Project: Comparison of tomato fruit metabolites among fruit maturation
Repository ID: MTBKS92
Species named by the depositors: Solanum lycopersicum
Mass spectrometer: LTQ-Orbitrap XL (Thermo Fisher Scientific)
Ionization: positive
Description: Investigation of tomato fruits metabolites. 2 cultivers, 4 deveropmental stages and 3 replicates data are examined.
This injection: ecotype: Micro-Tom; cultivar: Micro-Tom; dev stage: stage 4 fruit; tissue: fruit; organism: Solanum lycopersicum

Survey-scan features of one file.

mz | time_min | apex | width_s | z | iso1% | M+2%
172.175 | 9.70 | 1.0e5 | 14 | 2 | 18 | -
223.118 | 9.70 | 8.4e4 | 14 | - | - | -
718.201 | 9.70 | 7.6e4 | 21 | 1 | 33 | -
163.662 | 9.70 | 5.7e4 | 16 | - | - | -
128.071 | 9.70 | 5.5e4 | 30 | - | - | -
302.123 | 9.73 | 1.6e5 | 14 | 1 | 10 | -
285.097 | 9.73 | 1.1e5 | 16 | - | - | -
390.176 | 9.73 | 4.6e4 | 16 | - | - | -
343.343 | 9.73 | 4.6e4 | 12 | - | - | -
475.192 | 9.76 | 1.8e5 | 15 | 1 | 24 | -
568.260 | 9.76 | 1.6e5 | 16 | 1 | 25 | -
522.182 | 9.76 | 1.4e5 | 15 | 1 | 23 | -
379.136 | 9.76 | 9.1e4 | 10 | - | - | -
274.165 | 9.76 | 4.2e4 | 81 | - | - | -
377.108 | 9.82 | 2.8e5 | 23 | 1 | 19 | -
251.149 | 9.82 | 1.6e5 | 10 | 1 | 11 | -
392.191 | 9.82 | 1.2e5 | 32 | 1 | 17 | -
539.161 | 9.82 | 6.0e4 | 28 | - | - | -
130.526 | 9.82 | 5.9e4 | 28 | - | - | -
436.181 | 9.82 | 5.2e4 | 15 | - | - | -
532.250 | 9.84 | 2.3e5 | 14 | 1 | 22 | -
230.139 | 9.84 | 7.8e4 | 34 | - | - | -
414.045 | 9.84 | 7.2e4 | 44 | - | - | -
177.055 | 9.84 | 7.1e4 | 19 | - | - | -
280.995 | 9.84 | 6.5e4 | 30 | - | - | -
166.086 | 9.84 | 5.8e4 | 33 | - | - | -
323.160 | 9.84 | 5.7e4 | 14 | - | - | -
413.202 | 9.84 | 5.0e4 | 12 | - | - | -
273.076 | 9.84 | 4.9e4 | 26 | - | - | -
198.855 | 9.84 | 4.8e4 | 21 | - | - | -
193.050 | 9.84 | 3.9e4 | 15 | - | - | -
405.098 | 9.84 | 3.8e4 | 24 | - | - | -
283.081 | 9.87 | 5.1e4 | 16 | - | - | -
151.039 | 9.87 | 4.8e4 | 46 | - | - | -
291.180 | 9.87 | 4.5e4 | 14 | - | - | -
398.202 | 9.90 | 1.7e5 | 23 | 1 | 17 | -
128.042 | 9.90 | 5.0e4 | 12 | - | - | -
237.148 | 9.90 | 5.0e4 | 44 | - | - | -
445.134 | 9.90 | 4.2e4 | 16 | - | - | -
197.081 | 9.93 | 1.5e5 | 20 | - | - | -
